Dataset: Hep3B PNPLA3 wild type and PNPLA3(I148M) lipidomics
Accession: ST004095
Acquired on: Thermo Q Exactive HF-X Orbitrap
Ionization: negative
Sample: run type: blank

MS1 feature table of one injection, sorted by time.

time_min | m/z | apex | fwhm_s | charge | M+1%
9.10 | 294.982 | 1.2e4 | 18 | - | -
9.12 | 229.090 | 9.7e3 | 7 | - | -
9.12 | 472.082 | 7.9e3 | 12 | - | -
9.14 | 681.615 | 2.6e4 | 31 | - | -
9.14 | 241.108 | 1.2e4 | 36 | - | -
9.14 | 240.871 | 1.0e4 | 15 | - | -
9.14 | 333.096 | 9.5e3 | 9 | - | -
9.14 | 260.036 | 9.3e3 | 8 | - | -
9.15 | 399.184 | 1.3e4 | 20 | - | -
9.15 | 242.906 | 1.2e4 | 12 | - | -
9.18 | 482.877 | 9.5e3 | 56 | - | -
9.20 | 239.129 | 1.5e4 | 15 | - | -
9.20 | 511.473 | 1.1e4 | 9 | - | -
9.20 | 261.099 | 1.1e4 | 12 | - | -
9.20 | 248.888 | 8.1e3 | 7 | - | -
9.21 | 230.904 | 1.4e4 | 85 | - | -
9.21 | 373.050 | 9.6e3 | 10 | - | -
9.23 | 576.864 | 1.3e4 | 18 | - | -
9.23 | 367.907 | 1.2e4 | 17 | - | -
9.23 | 534.889 | 1.1e4 | 33 | - | -
9.23 | 327.218 | 9.1e3 | 8 | - | -
9.24 | 634.894 | 1.4e4 | 35 | - | -
9.24 | 640.912 | 1.3e4 | 12 | - | -
9.24 | 530.311 | 8.9e3 | 6 | - | -
9.24 | 699.609 | 7.6e3 | 7 | - | -
9.26 | 773.643 | 1.2e4 | 16 | - | -
9.26 | 335.891 | 1.1e4 | 80 | - | -
9.26 | 286.027 | 7.7e3 | 16 | - | -
9.27 | 226.970 | 1.5e4 | 4 | - | -
9.27 | 717.573 | 1.2e4 | 28 | - | -
9.27 | 466.901 | 1.2e4 | 33 | - | -
9.27 | 231.925 | 1.1e4 | 14 | - | -
9.27 | 266.862 | 1.1e4 | 11 | - | -
9.27 | 550.864 | 8.8e3 | 7 | - | -
9.29 | 761.603 | 1.0e4 | 13 | - | -
9.29 | 355.159 | 9.2e3 | 10 | - | -
9.29 | 414.958 | 8.6e3 | 6 | - | -
9.30 | 602.877 | 1.3e4 | 26 | - | -
9.30 | 837.039 | 1.2e4 | 7 | - | -
9.30 | 412.388 | 1.1e4 | 27 | - | -
9.32 | 285.909 | 1.1e4 | 6 | - | -
9.32 | 371.153 | 1.1e4 | 16 | - | -
9.32 | 404.930 | 7.5e3 | 5 | - | -
9.33 | 214.299 | 3.2e4 | 11 | - | -
9.33 | 728.604 | 2.5e4 | 30 | - | -
9.33 | 473.283 | 1.6e4 | 19 | - | -
9.33 | 203.936 | 1.2e4 | 21 | - | -
9.33 | 524.932 | 9.1e3 | 8 | - | -
9.35 | 758.588 | 1.8e4 | 70 | - | -
9.35 | 294.179 | 1.6e4 | 110 | - | -
9.35 | 283.192 | 1.5e4 | 47 | - | -
9.35 | 297.162 | 1.2e4 | 11 | - | -
9.35 | 369.338 | 1.0e4 | 15 | - | -
9.35 | 468.897 | 1.0e4 | 10 | - | -
9.35 | 499.157 | 8.4e3 | 7 | - | -
9.37 | 857.572 | 1.6e4 | 20 | - | -
9.37 | 426.404 | 1.3e4 | 21 | - | -
9.37 | 295.951 | 9.5e3 | 6 | - | -
9.37 | 644.852 | 8.6e3 | 12 | - | -
9.38 | 248.886 | 9.6e3 | 6 | - | -
9.40 | 315.116 | 9.7e3 | 8 | - | -
9.40 | 249.033 | 9.6e3 | 16 | - | -
9.41 | 280.055 | 1.5e4 | 57 | - | -
9.41 | 227.982 | 1.2e4 | 120 | - | -
9.43 | 530.310 | 9.4e3 | 5 | - | -
9.44 | 270.860 | 1.3e4 | 20 | - | -
9.44 | 217.112 | 1.1e4 | 15 | - | -
9.46 | 530.867 | 1.2e4 | 14 | - | -
9.46 | 1169.116 | 1.2e4 | 7 | - | -
9.46 | 556.950 | 1.1e4 | 13 | - | -
9.47 | 242.906 | 1.1e4 | 17 | - | -
9.47 | 204.957 | 7.7e3 | 5 | - | -
9.49 | 1305.091 | 2.0e4 | 20 | - | -
9.49 | 748.620 | 1.2e4 | 12 | - | -
9.50 | 229.008 | 1.2e4 | 26 | - | -
9.50 | 257.139 | 8.9e3 | 17 | - | -
9.50 | 482.466 | 8.0e3 | 10 | - | -
9.52 | 373.050 | 1.1e4 | 27 | - | -
9.54 | 243.496 | 1.5e4 | 14 | - | -
9.54 | 420.976 | 1.0e4 | 11 | - | -
9.54 | 313.165 | 9.8e3 | 14 | - | -
9.55 | 295.228 | 1.2e4 | 9 | - | -
9.55 | 693.555 | 9.1e3 | 7 | - | -
9.57 | 481.333 | 1.6e4 | 89 | - | -
9.57 | 203.936 | 1.6e4 | 37 | - | -
9.57 | 843.587 | 1.3e4 | 32 | - | -
9.57 | 295.951 | 1.0e4 | 10 | - | -
9.57 | 232.980 | 9.4e3 | 10 | - | -
9.58 | 835.043 | 1.5e4 | 32 | - | -
9.58 | 387.103 | 1.5e4 | 78 | - | -
9.58 | 676.883 | 1.3e4 | 31 | - | -
9.60 | 473.283 | 1.6e4 | 14 | - | -
9.60 | 862.595 | 1.4e4 | 29 | - | -
9.60 | 204.114 | 7.9e3 | 12 | - | -
9.60 | 524.933 | 7.9e3 | 5 | - | -
9.61 | 585.344 | 1.3e4 | 6 | - | -
9.61 | 239.129 | 1.3e4 | 15 | - | -
9.61 | 670.865 | 1.2e4 | 45 | - | -
9.61 | 718.859 | 1.1e4 | 13 | - | -
9.63 | 801.081 | 1.5e4 | 19 | - | -
9.63 | 323.123 | 9.8e3 | 11 | - | -
9.63 | 315.116 | 7.7e3 | 8 | - | -
9.64 | 269.861 | 1.4e4 | 8 | - | -
9.64 | 257.140 | 1.2e4 | 7 | - | -
9.64 | 424.913 | 1.0e4 | 16 | - | -
9.66 | 511.473 | 1.3e4 | 21 | - | -
9.66 | 492.901 | 1.3e4 | 52 | - | -
9.66 | 857.571 | 1.2e4 | 12 | - | -
9.66 | 628.877 | 1.2e4 | 15 | - | -
9.66 | 550.864 | 1.2e4 | 23 | - | -
9.66 | 699.607 | 8.5e3 | 13 | - | -
9.67 | 488.963 | 1.1e4 | 11 | - | -
9.67 | 696.865 | 1.1e4 | 6 | - | -
9.69 | 231.124 | 9.2e3 | 18 | - | -
9.70 | 328.128 | 1.8e4 | 23 | - | -
9.70 | 266.862 | 1.3e4 | 44 | - | -
9.70 | 798.605 | 1.2e4 | 4 | - | -
9.70 | 399.185 | 1.1e4 | 10 | - | -
9.70 | 833.046 | 1.1e4 | 4 | - | -
9.70 | 224.999 | 1.0e4 | 7 | - | -
9.70 | 229.008 | 8.8e3 | 9 | - | -
9.72 | 409.311 | 1.2e4 | 37 | - | -
9.72 | 274.896 | 1.1e4 | 9 | - | -
9.73 | 369.338 | 1.1e4 | 9 | - | -
9.75 | 242.906 | 1.4e4 | 16 | - | -
9.75 | 204.041 | 1.1e4 | 42 | - | -
9.76 | 1363.037 | 1.8e4 | 34 | - | -
9.76 | 783.588 | 1.4e4 | 21 | - | -
9.78 | 383.190 | 1.0e4 | 5 | - | -
9.78 | 227.129 | 8.3e3 | 7 | - | -
9.78 | 420.906 | 7.8e3 | 7 | - | -
9.78 | 221.082 | 7.6e3 | 6 | - | -
9.79 | 576.864 | 1.7e4 | 49 | - | -
9.79 | 761.605 | 1.3e4 | 16 | - | -
9.79 | 213.113 | 1.2e4 | 19 | - | -
9.79 | 420.976 | 9.7e3 | 12 | - | -
9.79 | 248.889 | 8.9e3 | 24 | - | -
9.81 | 592.920 | 1.2e4 | 13 | - | -
9.82 | 857.573 | 2.0e4 | 37 | - | -
9.84 | 241.108 | 1.2e4 | 21 | - | -
9.84 | 400.909 | 1.1e4 | 4 | - | -
9.84 | 332.923 | 1.0e4 | 9 | - | -
9.84 | 346.968 | 8.4e3 | 6 | - | -
9.84 | 773.642 | 8.2e3 | 15 | - | -
9.85 | 656.885 | 1.3e4 | 6 | - | -
9.85 | 488.893 | 1.2e4 | 22 | - | -
9.85 | 203.092 | 8.4e3 | 4 | - | -
9.87 | 717.572 | 9.9e3 | 9 | - | -
9.87 | 833.046 | 9.6e3 | 8 | - | -
9.88 | 214.307 | 3.0e4 | 8 | - | -
9.88 | 369.338 | 1.1e4 | 7 | - | -
9.88 | 550.932 | 1.1e4 | 23 | - | -
9.90 | 409.311 | 1.4e4 | 12 | - | -
9.90 | 215.005 | 1.1e4 | 7 | - | -
9.90 | 204.957 | 8.8e3 | 13 | - | -
9.91 | 482.467 | 1.2e4 | 13 | - | -
9.91 | 466.901 | 1.2e4 | 12 | - | -
9.91 | 355.158 | 1.2e4 | 15 | - | -
9.91 | 441.395 | 1.1e4 | 14 | - | -
9.93 | 233.990 | 1.5e4 | 73 | - | -
9.93 | 523.510 | 1.4e4 | 20 | - | -
9.93 | 239.129 | 1.4e4 | 29 | - | -
9.93 | 660.909 | 7.7e3 | 6 | - | -
9.95 | 686.840 | 1.5e4 | 18 | - | -
9.95 | 273.034 | 1.2e4 | 25 | - | -
9.95 | 488.963 | 1.0e4 | 9 | - | -
9.95 | 837.040 | 1.0e4 | 23 | - | -
9.96 | 801.082 | 1.5e4 | 21 | - | -
9.96 | 295.228 | 1.1e4 | 10 | - | -
9.98 | 468.451 | 1.6e4 | 36 | - | -
9.98 | 210.916 | 1.4e4 | 61 | - | -
9.98 | 235.085 | 1.2e4 | 10 | - | -
9.98 | 217.112 | 1.2e4 | 35 | - | -
9.99 | 230.910 | 1.2e4 | 8 | - | -
9.99 | 536.885 | 1.2e4 | 38 | - | -
9.99 | 524.933 | 1.1e4 | 13 | - | -
9.99 | 676.882 | 1.0e4 | 23 | - | -
9.99 | 249.032 | 9.4e3 | 10 | - | -
10.01 | 216.981 | 9.9e3 | 20 | - | -
10.01 | 203.092 | 8.5e3 | 5 | - | -
10.02 | 243.124 | 1.4e4 | 46 | - | -
10.02 | 862.595 | 1.3e4 | 24 | - | -
10.02 | 430.069 | 8.0e3 | 6 | - | -
10.02 | 269.176 | 8.0e3 | 8 | - | -
10.04 | 215.138 | 1.7e4 | 48 | - | -
10.04 | 286.027 | 1.1e4 | 16 | - | -
10.04 | 221.082 | 1.1e4 | 9 | - | -
10.04 | 249.971 | 9.2e3 | 9 | - | -
10.05 | 214.311 | 2.2e4 | 5 | - | -
10.05 | 592.920 | 1.1e4 | 18 | - | -
10.07 | 398.372 | 1.6e4 | 79 | - | -
10.07 | 274.896 | 1.0e4 | 20 | - | -
10.08 | 210.992 | 1.4e4 | 7 | - | -
10.08 | 560.888 | 1.4e4 | 63 | - | -
10.08 | 511.473 | 1.2e4 | 19 | - | -
10.08 | 226.970 | 1.1e4 | 6 | - | -
10.10 | 650.869 | 1.4e4 | 49 | - | -
10.10 | 404.932 | 1.1e4 | 9 | - | -
10.11 | 440.889 | 1.6e4 | 44 | - | -
10.11 | 409.311 | 1.3e4 | 7 | - | -
